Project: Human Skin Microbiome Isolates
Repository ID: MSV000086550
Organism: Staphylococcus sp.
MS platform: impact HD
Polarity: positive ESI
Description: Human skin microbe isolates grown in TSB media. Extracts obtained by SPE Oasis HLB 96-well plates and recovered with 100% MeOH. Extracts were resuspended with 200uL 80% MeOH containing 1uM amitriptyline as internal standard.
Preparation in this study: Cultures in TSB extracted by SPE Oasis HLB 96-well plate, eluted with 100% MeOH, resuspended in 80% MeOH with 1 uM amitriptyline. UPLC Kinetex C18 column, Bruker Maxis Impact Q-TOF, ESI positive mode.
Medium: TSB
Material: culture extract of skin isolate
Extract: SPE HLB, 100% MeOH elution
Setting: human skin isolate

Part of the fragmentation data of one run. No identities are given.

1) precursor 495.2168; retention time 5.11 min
105.0055	66
106.0086	6
154.9941	2
195.0658	3
196.0708	1
211.0614	16
212.0649	2
373.1759	5
374.1819	3
439.1522	15
440.1569	5
441.1538	1
478.2136	6
479.2182	2
495.2169	100

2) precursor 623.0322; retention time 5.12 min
289.9308	5
331.9442	11
351.9518	8
353.9487	4
393.9642	22
395.9617	5
413.9720	12
415.9659	12
455.9827	16
457.9779	6
475.9909	20
477.9859	37
540.0034	92
541.0060	10
558.0151	33
623.0323	100

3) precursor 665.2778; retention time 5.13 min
171.0425	21
517.2006	100
518.2019	28
519.2017	12
663.3354	4

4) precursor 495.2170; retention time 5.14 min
105.0057	80
106.0092	8
154.9942	3
171.0418	2
195.0658	4
211.0610	15
212.0648	2
373.1768	5
374.1814	2
383.0945	2
439.1524	16
440.1594	3
441.1564	2
478.2120	6
479.2124	2
493.3099	10
495.2172	100

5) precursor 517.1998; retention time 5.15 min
104.0792	1
123.0153	1
130.9754	1
140.0427	1
148.9908	1
184.0537	1
461.1378	3
517.1996	100

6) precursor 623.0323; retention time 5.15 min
289.9312	5
290.9158	5
291.9266	4
331.9445	11
351.9502	6
353.9478	6
393.9636	19
395.9595	5
413.9690	11
415.9667	14
455.9826	21
457.9783	6
475.9908	20
477.9862	38
540.0043	97
541.0078	9
558.0151	29
623.0311	100

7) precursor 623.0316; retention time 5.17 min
287.9355	4
289.9311	8
291.9281	4
329.9489	4
331.9445	12
351.9502	8
393.9640	22
395.9594	4
413.9701	15
415.9666	14
455.9828	21
457.9788	7
475.9906	22
477.9852	40
540.0047	100
541.0062	10
558.0150	34
559.0192	4
623.0322	95

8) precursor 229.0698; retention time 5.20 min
77.0052	11
98.9475	8
100.9622	7
105.0055	100
106.0087	6
112.9656	6
124.0668	5
130.9772	26
134.9707	5
148.9910	9
167.0006	13

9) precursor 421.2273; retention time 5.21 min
98.9493	6
105.0063	11
114.1015	5
130.9772	19
141.0665	7
146.9596	54
148.9904	20
167.0030	14
203.0266	8
221.0388	24
222.0472	7
223.0328	8
321.1325	66
322.1328	7
419.1781	28
421.2251	100

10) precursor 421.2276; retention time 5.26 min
112.9635	18
114.1006	13
130.9778	100
148.9894	83
167.0031	32
195.0687	17
223.0354	17
288.9158	21
321.1332	18
331.9460	25
393.9567	14
413.9680	12
419.1693	16
421.2242	16

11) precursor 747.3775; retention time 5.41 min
195.0662	2
211.0625	3
315.0948	1
353.1479	1
371.1593	1
489.2779	1
517.2756	2
518.2810	2
519.2855	1
520.2975	1
534.2763	1
537.3039	3
566.2538	1
568.2844	2
569.2886	1
583.2523	1
584.2635	1
691.3152	2
692.3152	1
730.3755	2
731.3774	1
747.3772	100

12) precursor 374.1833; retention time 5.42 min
148.0636	6
149.0728	18
195.0638	6
211.0609	5
283.2506	19
335.6544	7
342.1532	10
344.1522	10
344.6550	14
345.1534	6
346.1492	7
349.6677	28
350.1684	9
350.6728	8
357.1807	8
358.1706	92
358.6710	55
359.1685	24
365.6807	50
366.1832	30
366.6833	11
374.1830	100

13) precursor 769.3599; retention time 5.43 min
395.1607	1
515.2225	2
523.4649	2
540.2606	2
543.2518	3
544.2585	2
556.2568	10
557.2559	2
558.2766	14
559.2778	4
574.2747	7
575.2731	3
590.2699	3
695.2806	1
709.3145	1
751.3467	17
752.3537	32
753.3608	14
754.3575	5
755.3541	2
769.3605	100

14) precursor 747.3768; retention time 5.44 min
195.0647	2
211.0603	3
353.1476	1
371.1607	1
489.2794	1
517.2775	1
518.2815	2
519.2842	1
520.2975	1
534.2792	1
535.2810	1
537.3005	3
538.3078	1
568.2824	3
569.2855	1
583.2565	1
584.2571	1
691.3112	2
692.3209	1
730.3760	2
731.3792	1
747.3773	100

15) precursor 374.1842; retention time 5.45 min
148.0658	8
149.0730	23
211.0605	6
283.2499	10
330.1376	5
337.6505	6
342.1563	5
344.1568	18
344.6532	10
346.1519	9
346.6517	8
349.6691	16
350.1690	12
350.6704	7
357.1798	7
358.1701	78
358.6716	46
359.1720	22
365.6817	60
366.1834	24
366.6828	15
374.1828	100

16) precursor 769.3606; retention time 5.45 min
509.4582	1
515.2227	2
523.4683	2
540.2717	2
541.2759	2
543.2419	2
556.2587	8
557.2620	4
558.2747	11
559.2827	5
560.2679	2
574.2716	5
575.2773	2
590.2614	3
695.2788	2
737.3142	1
751.3499	13
752.3562	26
753.3590	15
754.3632	4
755.3698	1
769.3595	100

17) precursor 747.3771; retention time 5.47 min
195.0636	2
211.0618	3
315.0952	1
371.1586	1
372.1640	1
489.2808	2
517.2742	1
518.2860	2
519.2824	1
534.2825	1
535.2887	1
536.2849	1
537.3048	4
538.3071	1
568.2837	3
569.2883	1
583.2518	1
691.3190	3
692.3241	1
730.3737	2
731.3758	1
747.3763	100

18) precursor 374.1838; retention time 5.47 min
130.9753	8
148.0637	11
149.0726	30
150.0765	6
211.0589	9
223.0343	9
330.1394	8
337.6545	8
342.1547	7
343.1547	11
344.1548	12
344.6552	17
346.1490	10
349.6681	29
350.1701	22
358.1708	100
358.6708	57
359.1870	10
365.6822	74
366.1842	29
366.6832	17
374.1822	94

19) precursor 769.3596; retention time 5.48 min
427.1460	14
428.1445	6
509.4612	8
524.4747	5
556.2649	4
558.2780	7
590.2632	9
634.2706	4
751.3513	11
752.3530	25
753.3472	7
754.3580	4
769.3592	100

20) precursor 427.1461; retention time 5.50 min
97.0726	3
130.9760	3
135.0937	3
171.0427	6
309.2680	29
310.2720	11
311.2805	4
324.3099	3
425.2454	2
427.1457	100

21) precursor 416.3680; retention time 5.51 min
283.2514	18
284.2568	3
297.2678	100
298.2702	26
299.2755	3
416.3686	8

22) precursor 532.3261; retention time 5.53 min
102.0639	9
311.2849	100
312.2866	23
404.2002	6
421.2285	18
437.1859	5
532.3230	26

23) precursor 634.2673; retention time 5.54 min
142.9163	8
204.0147	19
217.1023	4
289.9830	3
311.2838	100
312.2885	15
313.2949	5
368.3440	12
369.3490	4
510.2799	29
511.2850	9
634.2690	19

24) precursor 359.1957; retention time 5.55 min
105.0421	4
133.0759	14
138.9975	72
139.9997	4
147.0582	8
153.0145	41
154.0197	5
161.0747	16
162.0823	42
163.0869	7
167.0295	6
167.0672	9
178.0257	4
179.0327	7
180.0383	6
193.0499	13
195.0654	100
196.0693	12
197.0634	5
247.0631	4
343.1655	14
359.1980	3

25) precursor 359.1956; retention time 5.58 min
105.0423	5
109.0385	4
129.0447	4
133.0763	16
138.9971	76
139.9999	9
147.0610	7
153.0149	45
154.0188	5
161.0742	17
162.0825	39
163.0863	6
167.0311	5
167.0688	7
178.0249	5
179.0305	6
180.0378	9
193.0491	10
195.0650	100
196.0678	13
197.0614	8
343.1630	9

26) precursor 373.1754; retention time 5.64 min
133.0767	15
135.0557	8
138.9972	46
140.0016	5
149.0721	13
150.0803	10
153.0139	26
159.0576	5
161.0745	17
162.0828	32
177.0701	10
178.0785	12
179.0860	14
181.0489	6
191.0315	4
193.0482	10
195.0651	100
196.0696	17
209.0472	5
259.0662	4
311.2834	12
373.1742	33

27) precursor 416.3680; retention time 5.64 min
70.0322	2
88.0457	5
114.0636	9
132.0770	95
133.0819	8
150.0898	5
311.2835	100
312.2868	22
313.2901	5
416.3670	26

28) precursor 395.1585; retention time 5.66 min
395.1576	100

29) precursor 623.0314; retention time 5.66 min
289.9325	6
331.9435	12
351.9493	8
353.9458	4
373.9577	5
393.9641	24
413.9708	14
415.9670	13
455.9818	19
457.9774	6
475.9896	21
477.9857	37
540.0041	100
541.0072	9
558.0141	34
623.0312	100

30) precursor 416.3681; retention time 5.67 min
70.0318	2
114.0647	11
132.0770	70
133.0800	7
150.0900	7
228.9632	2
246.9720	3
283.2467	3
311.2845	100
312.2856	30
313.2910	3
373.1782	2
416.3684	27

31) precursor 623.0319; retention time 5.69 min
287.9369	4
289.9314	6
291.9277	4
331.9447	11
351.9512	8
353.9458	5
393.9644	21
413.9728	12
415.9673	12
455.9834	18
457.9812	6
475.9908	20
477.9855	36
540.0044	100
541.0072	10
558.0151	31
619.4399	9
620.4418	10
623.0317	95

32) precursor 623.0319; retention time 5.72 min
269.9229	4
287.9370	5
289.9312	6
331.9442	11
333.9410	5
351.9536	7
393.9642	23
413.9706	12
415.9670	13
455.9834	18
457.9794	6
475.9896	20
477.9854	39
540.0035	100
541.0061	12
558.0146	33
559.0191	4
619.4399	8
620.4421	12
623.0325	99

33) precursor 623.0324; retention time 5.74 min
289.9325	6
290.9154	4
331.9443	10
351.9515	8
393.9639	21
413.9706	13
415.9667	11
455.9818	18
457.9783	7
475.9909	19
477.9857	36
540.0042	88
541.0065	9
558.0162	31
619.4401	8
620.4395	10
623.0314	100

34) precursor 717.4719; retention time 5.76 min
176.9741	2
194.9848	100
195.9870	4
523.4691	15
524.4738	7
525.4821	2
545.4533	4
717.4658	11

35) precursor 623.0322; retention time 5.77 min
269.9252	4
287.9354	4
289.9315	6
329.9489	4
331.9441	12
351.9515	8
353.9472	4
393.9637	21
413.9713	16
415.9672	13
455.9833	19
457.9791	5
475.9901	22
477.9852	40
478.9853	4
540.0039	100
541.0065	9
558.0163	34
623.0315	99

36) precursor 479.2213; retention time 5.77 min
105.0057	93
106.0096	6
133.0758	6
138.9976	30
153.0151	13
161.0763	10
162.0821	11
195.0656	100
196.0707	9
197.0603	6
217.0507	5
227.0397	5
229.0722	13
230.0241	10
245.0496	61
246.0517	14
252.0334	4
301.1153	20
308.0990	5
329.1839	7
357.1778	6
423.1606	6

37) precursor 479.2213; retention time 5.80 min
105.0061	70
106.0088	13
133.0762	6
138.9960	28
153.0143	13
161.0748	13
162.0824	10
193.0523	5
195.0652	100
196.0672	18
225.0286	9
229.0696	13
230.0260	11
245.0477	82
246.0533	20
247.0418	5
251.0331	6
252.0329	5
301.1151	23
302.1189	11
308.0992	6
364.1630	8

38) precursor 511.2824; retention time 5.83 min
207.1168	17
225.1268	9
234.0525	100
235.0593	27
236.0602	6
252.0662	38
253.0705	7
256.2489	8
283.2494	7
299.1881	6
300.1958	10
327.1287	39
328.1320	7
332.1858	10
342.1866	3
509.2569	3
511.2830	16

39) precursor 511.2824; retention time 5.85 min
171.0374	5
207.1169	15
208.1206	6
225.1277	3
234.0529	100
235.0597	19
236.0548	7
252.0636	45
253.0663	7
256.2520	7
257.2528	5
283.2473	7
284.2553	4
299.1846	5
300.1949	15
327.1275	34
328.1337	16
329.1325	4
332.1808	5
509.4558	3
511.2821	21

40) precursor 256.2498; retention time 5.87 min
71.0172	2
74.0266	4
80.9173	2
88.0455	8
95.0550	2
100.0452	2
102.0632	12
112.9631	2
116.0800	2
148.9881	2
158.1322	2
256.2495	100

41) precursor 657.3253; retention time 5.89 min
105.0051	17
106.0075	2
115.0607	1
211.0607	7
212.0601	1
312.2946	1
493.2045	1
535.2939	1
536.2985	1
601.2601	6
602.2606	1
640.3207	7
641.3231	3
642.3197	1
657.3253	100

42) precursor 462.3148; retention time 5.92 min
220.0376	1
281.0436	1
299.0517	1
333.1521	1
350.1847	14
351.1911	3
352.1988	1
462.3152	100

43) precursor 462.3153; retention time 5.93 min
223.0444	1
225.0293	1
238.0539	1
281.0406	1
333.1588	1
350.1857	18
351.1873	3
352.2001	2
459.3101	1
462.3151	100

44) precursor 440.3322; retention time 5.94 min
71.0524	4
83.0538	2
109.0377	11
123.0154	4
126.0639	2
137.0349	12
152.0481	100
153.0321	5
153.0515	11
154.0623	12
155.0481	2
163.0164	4
180.0455	94
181.0303	18
182.0612	8
183.0437	4
201.0581	4
229.1374	2
311.2822	13
325.3018	9
437.1907	5
438.1922	9

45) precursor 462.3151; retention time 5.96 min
238.0514	1
299.0543	1
333.1547	1
350.1846	13
351.1908	3
352.1994	2
462.3148	100

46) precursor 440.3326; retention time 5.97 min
71.0536	3
81.0386	3
109.0376	20
125.0361	2
126.0666	3
135.0205	3
137.0355	4
152.0480	83
153.0330	7
153.0506	11
154.0634	13
180.0458	100
181.0294	24
182.0337	3
182.0622	11
183.0459	4
198.0570	3
311.2838	33
325.3013	8
437.1861	4
437.2793	3
438.1942	5

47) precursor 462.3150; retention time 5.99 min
333.1583	1
350.1853	11
351.1893	3
352.2029	1
459.3522	2
460.3539	1
462.3149	100

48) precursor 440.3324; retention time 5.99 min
71.0518	2
84.0506	2
109.0376	19
110.0405	3
126.0640	3
137.0385	4
152.0478	100
153.0336	8
153.0531	12
154.0629	16
155.0505	3
165.0375	3
180.0457	94
181.0303	36
182.0322	3
182.0551	3
183.0446	5
198.0579	2
311.2858	75
325.3037	8
437.1835	5
438.1919	6

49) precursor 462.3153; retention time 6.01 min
228.9708	1
333.1541	2
350.1865	12
351.1890	2
352.2018	1
459.2985	1
459.3505	1
460.3094	1
462.3142	100

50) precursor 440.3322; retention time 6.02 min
81.0378	4
97.0702	3
109.0366	14
125.0331	3
126.0656	5
135.0195	7
137.0374	8
152.0480	95
153.0350	8
153.0500	15
154.0643	6
155.0475	5
180.0454	90
181.0316	26
182.0604	6
183.0465	3
199.0413	3
311.2841	100
312.2855	3
325.3056	8
437.1902	9
438.1899	11

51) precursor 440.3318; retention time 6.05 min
109.0368	10
109.0764	3
138.0293	3
152.0490	53
153.0326	8
153.0508	7
154.0633	7
155.0692	4
171.0437	5
180.0460	48
181.0313	19
207.0830	3
229.1387	3
311.2849	100
312.2879	9
325.3000	4
437.1908	9
438.1905	19

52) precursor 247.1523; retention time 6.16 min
107.0332	14
120.0540	5
124.0615	100
148.0639	19
154.0523	7
165.0922	10
189.0961	3

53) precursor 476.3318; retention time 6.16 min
251.0318	7
307.0979	6
350.1886	5
364.2026	10
473.3622	5
476.3318	100

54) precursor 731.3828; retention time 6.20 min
194.9852	1
195.0663	1
211.0626	2
464.2368	1
511.1985	1
520.2986	6
521.3016	2
522.2997	1
537.2994	1
658.3156	1
675.3181	3
676.3257	2
677.3234	1
714.3812	6
715.3846	3
716.3809	1
717.3850	1
731.3821	100

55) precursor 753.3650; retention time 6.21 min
558.2740	2
559.2793	1
753.3644	100

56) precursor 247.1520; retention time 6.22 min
107.0314	6
120.0547	6
124.0610	100
125.0624	7
148.0637	20
154.0518	6
165.0911	11
189.0932	5

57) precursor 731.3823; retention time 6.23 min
194.9849	2
195.0656	1
211.0613	2
464.2321	1
481.2379	1
511.1955	1
520.2996	6
521.3010	3
522.2995	1
537.3008	1
658.3195	1
675.3196	4
676.3229	2
677.3231	1
714.3809	6
715.3851	4
716.3802	1
731.3825	100

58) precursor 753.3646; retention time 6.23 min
558.2748	1
753.3647	100

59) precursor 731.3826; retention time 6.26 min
194.9850	5
195.0655	2
211.0614	2
267.1248	1
511.1891	1
518.2808	1
520.2996	8
521.3003	3
522.3041	1
537.3030	1
537.4926	1
538.3113	1
538.4854	1
658.3143	1
675.3181	5
676.3189	2
714.3813	8
715.3837	3
716.3821	3
717.3923	1
729.4631	1
731.3824	100

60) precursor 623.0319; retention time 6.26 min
287.9355	4
289.9312	7
329.9483	5
331.9452	11
351.9509	8
352.9344	4
353.9480	5
373.9575	4
393.9631	22
395.9600	4
413.9712	16
415.9668	14
455.9835	21
457.9806	6
475.9889	22
477.9858	39
540.0043	99
541.0081	10
558.0152	33
623.0312	100

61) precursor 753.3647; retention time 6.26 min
523.4754	1
558.2733	2
559.2825	2
579.5313	4
751.4340	1
753.3658	100

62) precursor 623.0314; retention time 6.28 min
269.9233	5
287.9354	4
289.9312	7
290.9167	4
291.9279	4
329.9494	5
331.9441	12
351.9512	8
353.9465	4
373.9574	4
393.9643	22
395.9593	4
413.9716	13
415.9665	13
455.9826	18
457.9772	6
475.9909	22
477.9860	35
540.0044	96
541.0080	9
558.0157	29
623.0320	100

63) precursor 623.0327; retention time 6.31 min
125.9664	4
269.9248	5
289.9324	7
290.9155	4
331.9440	12
351.9512	8
353.9464	4
373.9563	4
393.9643	23
413.9717	15
415.9658	15
455.9828	20
457.9797	6
475.9911	20
477.9865	39
478.9827	4
540.0035	100
541.0070	11
558.0152	31
621.2289	5
623.0320	92
